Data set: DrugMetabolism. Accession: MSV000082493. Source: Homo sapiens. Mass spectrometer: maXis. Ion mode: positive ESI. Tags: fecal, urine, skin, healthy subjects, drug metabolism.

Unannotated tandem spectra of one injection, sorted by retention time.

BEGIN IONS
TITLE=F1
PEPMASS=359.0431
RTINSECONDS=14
359.044 100
269.048 21
301.036 11
199.988 11
90.977 7
96.920 5
283.031 5
287.057 5
270.044 5
232.895 4
131.998 4
315.059 3
240.922 3
271.061 3
108.951 3
318.303 2
126.973 2
106.948 2
316.879 2
206.028 2
234.898 2
255.037 2
348.212 2
172.978 2
189.064 2
323.012 2
148.035 2
200.991 2
228.014 2
253.050 2
319.043 2
211.039 2
134.014 2
204.026 2
226.001 2
246.860 2
END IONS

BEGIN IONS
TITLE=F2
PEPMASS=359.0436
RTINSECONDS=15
359.043 100
269.050 20
301.037 9
199.989 7
204.023 6
160.035 5
255.031 5
315.051 4
96.920 4
240.961 3
134.018 3
271.063 3
257.045 2
270.047 2
98.921 2
278.901 2
320.890 2
239.114 2
150.933 2
180.989 2
250.014 2
176.064 2
270.069 2
243.035 2
313.021 2
205.029 2
224.926 2
132.003 2
331.034 2
186.982 1
190.991 1
192.023 1
219.079 1
226.041 1
299.280 1
336.724 1
END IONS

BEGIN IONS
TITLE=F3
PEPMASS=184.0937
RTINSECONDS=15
184.096 100
125.021 76
156.064 11
163.012 10
144.916 8
143.031 7
126.054 7
137.079 5
END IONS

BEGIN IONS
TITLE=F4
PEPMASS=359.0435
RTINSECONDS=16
359.043 100
269.049 21
301.038 5
255.034 5
204.022 5
199.996 4
287.060 3
270.054 3
315.052 2
257.049 2
160.036 2
241.018 2
145.009 1
126.978 1
299.002 1
280.987 1
187.059 1
179.983 1
180.004 1
341.302 1
214.009 1
303.971 1
312.977 1
316.056 1
175.045 1
138.049 1
239.032 1
357.156 1
87.039 1
270.965 1
296.946 1
302.047 1
316.937 1
263.079 1
248.970 1
271.065 1
END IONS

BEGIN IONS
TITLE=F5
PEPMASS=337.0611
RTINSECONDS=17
337.062 100
204.025 12
279.056 6
203.076 5
233.052 5
247.070 4
138.052 4
178.008 4
221.086 3
132.003 3
261.041 2
217.061 2
293.082 2
160.038 1
134.020 1
205.030 1
175.045 1
235.064 1
182.028 1
161.036 1
190.007 1
213.065 1
118.846 1
219.088 1
128.072 1
163.045 1
190.069 1
206.896 1
END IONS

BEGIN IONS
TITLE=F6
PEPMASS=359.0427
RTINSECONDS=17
359.043 100
269.048 19
204.024 9
301.039 7
255.033 5
315.053 5
132.001 3
199.986 3
287.057 3
271.067 3
146.015 2
226.006 2
257.054 2
138.054 2
302.039 2
217.060 1
316.057 1
241.018 1
270.052 1
230.935 1
227.032 1
112.959 1
178.009 1
301.127 1
334.733 1
134.018 1
318.001 1
323.018 1
172.952 1
205.029 1
298.953 1
341.038 1
195.010 1
243.028 1
192.849 1
313.035 1
END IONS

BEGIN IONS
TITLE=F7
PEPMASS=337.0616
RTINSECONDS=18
337.061 100
204.024 15
279.055 8
203.077 6
132.003 3
233.048 3
247.066 3
261.041 2
138.051 2
146.016 1
221.087 1
293.066 1
175.049 1
160.033 1
235.068 1
217.053 1
221.048 1
280.061 1
190.010 1
265.066 1
178.005 1
206.026 1
177.099 1
164.029 1
182.048 1
291.045 1
END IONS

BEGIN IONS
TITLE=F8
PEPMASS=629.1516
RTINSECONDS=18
337.062 100
338.065 11
315.080 10
629.152 9
204.023 2
339.061 2
279.056 2
316.089 1
203.076 1
END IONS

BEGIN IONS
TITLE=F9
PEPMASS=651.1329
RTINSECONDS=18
315.079 100
359.044 66
651.134 33
316.082 12
360.044 8
403.001 3
381.028 3
269.046 2
337.059 2
317.082 1
438.992 1
353.038 1
199.990 1
255.034 1
301.040 1
357.019 1
204.023 1
313.044 1
355.034 1
END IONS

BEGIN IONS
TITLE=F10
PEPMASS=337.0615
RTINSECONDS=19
337.062 100
204.021 12
279.055 10
203.076 6
178.008 4
138.055 3
261.049 2
293.067 2
233.054 1
247.067 1
132.004 1
217.056 1
309.060 1
277.050 1
222.029 1
175.047 1
265.061 1
161.066 1
176.030 1
226.831 1
217.127 1
190.005 1
205.089 1
249.031 1
298.054 1
134.018 1
190.071 1
256.058 1
280.053 1
205.026 1
199.048 1
222.090 1
229.054 1
255.025 1
END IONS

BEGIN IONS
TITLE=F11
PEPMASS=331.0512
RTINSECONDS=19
331.052 100
287.056 17
305.065 11
243.064 8
225.056 4
261.072 3
217.078 3
251.031 2
138.102 2
192.048 2
227.033 2
269.048 2
136.999 2
197.056 2
213.050 2
300.204 2
127.016 2
233.044 2
306.071 2
271.032 2
304.132 2
304.050 2
306.758 2
151.016 2
207.039 2
323.081 2
197.021 1
147.019 1
224.055 1
172.026 1
142.017 1
221.077 1
278.957 1
245.954 1
218.030 1
183.042 1
END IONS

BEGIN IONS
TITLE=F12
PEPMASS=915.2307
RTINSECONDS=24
331.049 100
623.134 96
624.135 24
337.059 19
287.053 11
629.147 10
332.048 9
315.082 8
625.133 8
333.054 6
293.096 6
349.060 5
269.043 4
207.045 3
624.002 2
183.043 2
651.128 2
338.063 2
279.029 2
661.089 1
331.668 1
381.069 1
243.064 1
626.140 1
627.135 1
353.134 1
125.023 1
225.052 1
288.062 1
667.085 1
END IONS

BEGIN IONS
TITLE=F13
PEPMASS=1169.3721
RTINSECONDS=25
293.098 100
585.190 16
294.102 12
877.279 3
586.188 3
295.105 2
315.078 2
296.104 2
160.059 2
878.290 1
END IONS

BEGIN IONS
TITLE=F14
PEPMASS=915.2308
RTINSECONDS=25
623.137 100
331.047 75
624.136 19
337.061 16
625.134 13
332.050 11
293.097 9
629.154 9
315.080 7
287.053 6
349.053 5
269.043 4
333.050 4
243.063 2
626.147 2
305.068 2
624.033 2
622.816 1
661.084 1
334.048 1
211.034 1
623.266 1
335.043 1
623.692 1
306.069 1
251.029 1
271.026 1
291.177 1
350.068 1
489.981 1
317.090 1
END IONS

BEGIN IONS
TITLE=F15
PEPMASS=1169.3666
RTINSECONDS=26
293.098 100
585.191 22
294.103 13
160.061 3
586.190 3
295.101 3
877.274 2
315.073 1
END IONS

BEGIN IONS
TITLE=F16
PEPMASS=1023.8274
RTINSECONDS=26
293.097 100
294.098 12
585.193 11
160.059 10
586.189 4
315.073 2
337.061 2
877.272 1
316.080 1
733.041 1
144.187 1
630.143 1
188.919 1
133.068 1
882.340 1
END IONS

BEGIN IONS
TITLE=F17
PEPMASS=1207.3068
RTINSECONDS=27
623.133 100
331.050 51
315.079 35
624.142 31
629.151 26
337.059 25
293.094 20
915.223 15
916.225 11
645.119 10
625.140 9
630.154 8
332.049 8
294.101 8
607.170 7
623.042 5
338.076 4
952.140 4
623.220 4
937.212 4
627.127 4
667.094 4
669.083 3
333.051 3
917.291 3
646.144 3
628.126 3
886.058 3
922.222 3
652.127 3
316.083 3
661.100 3
225.041 2
913.169 2
651.125 2
952.190 2
END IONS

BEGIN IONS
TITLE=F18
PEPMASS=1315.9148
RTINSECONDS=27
293.096 100
585.186 13
294.103 11
315.078 11
877.283 10
586.191 5
1169.381 3
1098.756 3
1170.401 3
1169.186 2
1240.310 2
295.112 2
991.111 2
161.056 2
629.143 2
784.247 2
132.065 2
585.135 2
1221.160 2
607.171 2
1274.253 2
1290.098 2
1250.783 2
728.136 1
1170.322 1
587.198 1
876.282 1
375.250 1
586.854 1
743.088 1
160.043 1
586.527 1
669.094 1
878.269 1
1006.109 1
1020.063 1
END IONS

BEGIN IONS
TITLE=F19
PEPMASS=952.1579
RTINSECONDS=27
661.089 100
315.076 67
293.098 31
660.077 20
662.092 14
629.157 7
663.091 6
665.067 6
316.081 6
915.182 5
648.961 5
365.115 5
711.058 5
294.065 5
705.048 5
368.991 4
645.106 4
331.041 4
488.052 3
667.070 3
695.093 3
661.927 3
309.887 3
323.992 3
572.072 3
664.078 3
318.048 3
182.041 2
439.200 2
441.193 2
690.087 2
END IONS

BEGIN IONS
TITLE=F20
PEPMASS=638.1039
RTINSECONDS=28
293.098 100
160.060 32
293.060 14
294.107 13
349.028 10
261.033 8
347.014 8
317.080 6
350.013 6
132.062 6
292.225 5
295.099 5
256.102 5
294.741 4
END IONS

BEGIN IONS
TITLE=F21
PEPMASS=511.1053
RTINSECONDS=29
331.044 100
349.056 24
332.047 18
287.053 16
269.045 14
243.061 13
149.022 6
207.045 6
215.071 6
295.108 6
331.096 6
177.096 6
331.412 6
245.042 5
396.995 5
223.050 5
230.137 5
188.927 4
261.076 4
172.027 4
335.040 4
316.077 3
425.989 3
511.101 3
END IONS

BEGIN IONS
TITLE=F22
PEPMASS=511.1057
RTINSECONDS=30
331.044 100
349.052 17
332.050 12
287.054 9
305.062 9
252.036 7
333.033 7
225.052 6
161.056 6
184.048 5
172.028 5
293.098 5
243.065 5
201.056 4
269.034 4
329.902 4
END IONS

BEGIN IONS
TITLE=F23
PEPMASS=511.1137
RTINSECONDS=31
331.045 100
332.051 15
293.103 13
349.062 11
351.063 9
225.051 7
287.062 7
223.052 5
285.032 5
334.053 4
223.032 4
195.042 3
288.066 3
394.948 3
305.060 3
350.060 3
287.031 3
234.031 2
437.025 2
374.074 2
407.943 2
END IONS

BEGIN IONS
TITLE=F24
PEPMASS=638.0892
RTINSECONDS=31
293.097 100
160.057 23
294.101 17
347.019 11
295.102 9
359.069 7
349.023 7
346.017 7
514.000 7
157.009 6
247.091 6
337.065 6
293.044 5
623.137 4
END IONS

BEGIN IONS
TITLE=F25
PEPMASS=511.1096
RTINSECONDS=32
331.041 100
349.057 21
225.057 17
332.039 12
333.058 10
305.064 10
261.070 7
348.947 6
287.055 6
105.061 6
199.036 5
372.067 5
269.044 4
289.024 4
445.937 4
243.071 3
305.021 3
END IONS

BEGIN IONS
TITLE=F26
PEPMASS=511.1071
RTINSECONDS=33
331.046 100
243.067 27
349.055 24
332.054 18
305.072 18
225.054 15
287.055 12
183.049 7
261.082 6
333.016 5
307.069 5
343.066 4
251.031 4
330.984 4
358.975 4
269.046 4
207.047 3
339.020 3
346.002 3
END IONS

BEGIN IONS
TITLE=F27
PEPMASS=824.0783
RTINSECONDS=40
644.011 100
203.053 70
315.082 29
645.024 16
644.894 15
316.083 9
209.100 9
683.073 8
660.076 7
551.017 6
553.002 6
192.068 5
260.016 5
365.114 4
554.496 4
661.940 4
642.530 4
645.124 4
655.792 4
747.009 4
447.906 4
711.076 4
478.969 4
216.880 3
668.023 3
END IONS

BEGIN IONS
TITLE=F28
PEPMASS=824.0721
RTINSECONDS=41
644.010 100
203.052 66
645.008 20
315.083 8
316.077 7
293.108 7
632.027 6
562.957 5
757.560 5
718.017 5
679.971 4
470.955 4
221.059 4
204.066 4
205.077 4
661.073 4
566.049 3
644.178 3
770.985 3
646.012 3
751.029 3
663.068 3
638.989 3
821.981 3
645.987 3
810.016 2
710.949 2
584.037 2
END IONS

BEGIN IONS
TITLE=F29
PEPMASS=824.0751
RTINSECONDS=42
644.010 100
203.053 55
645.016 14
646.008 8
204.057 6
644.097 4
793.050 4
337.065 3
436.973 3
661.010 2
647.026 2
689.080 2
742.991 2
802.886 2
315.063 2
662.111 2
695.109 2
271.869 2
644.951 2
711.080 2
200.971 2
293.101 2
668.014 2
623.046 2
639.520 2
600.020 2
763.887 2
507.042 1
590.069 1
END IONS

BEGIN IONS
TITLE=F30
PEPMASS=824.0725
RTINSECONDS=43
644.010 100
203.053 83
645.013 31
337.071 5
293.102 4
574.017 4
315.081 4
643.917 4
716.834 3
621.955 3
773.002 3
816.973 3
554.023 3
209.107 3
614.496 3
590.666 2
644.911 2
645.603 2
650.013 2
723.996 2
645.094 2
203.017 2
697.094 2
326.173 2
316.087 2
651.135 2
750.185 2
END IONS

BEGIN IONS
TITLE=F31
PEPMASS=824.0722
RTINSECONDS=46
644.009 100
203.052 56
645.007 12
643.950 8
209.089 3
539.976 3
775.902 2
645.959 2
646.634 2
213.976 2
361.019 2
651.731 2
204.051 2
489.026 2
541.489 2
622.052 2
383.122 2
450.985 2
645.459 2
781.960 2
203.019 2
315.090 2
391.113 2
639.957 2
552.473 2
644.165 2
701.882 2
647.032 2
749.006 2
205.166 2
644.104 2
398.831 1
486.922 1
END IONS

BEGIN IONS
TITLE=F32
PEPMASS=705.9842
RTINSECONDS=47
644.010 100
645.016 15
705.991 12
86.095 6
221.049 6
413.001 6
315.083 5
622.023 4
605.907 4
382.037 4
203.055 4
413.955 4
490.921 4
606.009 4
612.004 3
656.026 3
643.945 3
260.970 3
164.918 3
520.938 3
663.117 3
END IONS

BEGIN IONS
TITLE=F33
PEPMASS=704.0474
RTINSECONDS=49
644.008 100
203.051 35
645.027 22
459.496 12
643.955 11
525.065 10
646.021 10
428.873 9
554.951 8
668.946 8
164.917 8
430.857 8
667.044 7
315.068 7
436.892 7
640.062 7
494.969 7
604.026 7
643.924 6
646.992 6
695.001 6
480.973 6
316.089 5
395.815 5
644.230 4
648.448 4
END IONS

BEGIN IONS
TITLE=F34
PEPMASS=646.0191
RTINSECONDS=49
644.011 100
479.036 11
353.026 10
502.992 8
602.890 8
643.936 8
544.199 7
293.082 7
601.986 6
436.496 5
614.043 5
564.099 4
476.091 4
505.993 4
546.410 4
372.827 4
646.019 3
579.899 3
END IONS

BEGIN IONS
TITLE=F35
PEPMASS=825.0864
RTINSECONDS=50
644.011 100
203.053 70
645.011 21
204.053 6
646.022 4
712.052 4
523.920 3
669.889 3
221.048 3
530.912 3
542.909 3
785.934 3
187.043 3
645.149 3
580.940 3
675.954 2
487.942 2
203.026 2
598.894 2
604.499 2
621.988 2
322.959 2
383.132 2
474.854 2
645.976 2
684.673 2
207.061 2
586.889 2
502.950 2
602.892 2
628.388 2
647.939 2
707.907 2
643.907 2
649.240 1
467.301 1
END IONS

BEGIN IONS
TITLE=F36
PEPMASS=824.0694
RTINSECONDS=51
644.011 100
203.052 42
645.012 23
495.862 3
204.052 3
560.471 3
636.492 3
644.685 3
647.078 3
221.065 3
586.818 3
638.838 3
622.040 2
544.902 2
785.036 2
300.864 2
389.879 2
642.867 2
634.280 2
613.811 2
617.817 2
643.866 2
765.650 1
641.036 1
END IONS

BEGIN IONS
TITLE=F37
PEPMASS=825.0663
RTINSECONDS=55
644.009 100
203.053 57
645.017 17
704.337 4
648.277 3
209.116 3
632.963 3
517.018 3
339.055 3
573.877 3
388.952 3
432.853 3
548.833 3
568.226 3
468.852 2
602.014 2
201.840 2
488.131 2
580.449 2
660.267 2
787.992 2
588.978 2
640.393 2
704.760 2
END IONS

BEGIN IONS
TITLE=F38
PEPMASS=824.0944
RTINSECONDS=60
644.012 100
203.053 47
645.009 11
646.016 5
622.031 4
204.064 4
600.872 3
775.723 3
778.062 3
306.949 3
596.758 3
640.934 3
642.991 3
282.836 3
646.997 3
554.954 2
705.902 2
315.071 2
622.987 2
663.273 2
551.953 2
END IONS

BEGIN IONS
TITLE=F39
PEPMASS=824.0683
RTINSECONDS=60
644.010 100
203.053 55
645.016 24
204.058 8
645.979 5
643.948 4
203.024 4
537.924 4
600.755 4
690.886 4
478.730 4
430.494 4
404.856 3
421.008 3
352.382 3
374.746 3
644.111 3
541.860 3
587.854 2
607.850 2
646.031 2
695.846 2
END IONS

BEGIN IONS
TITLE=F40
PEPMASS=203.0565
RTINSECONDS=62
203.054 100
174.996 12
145.050 9
146.042 5
END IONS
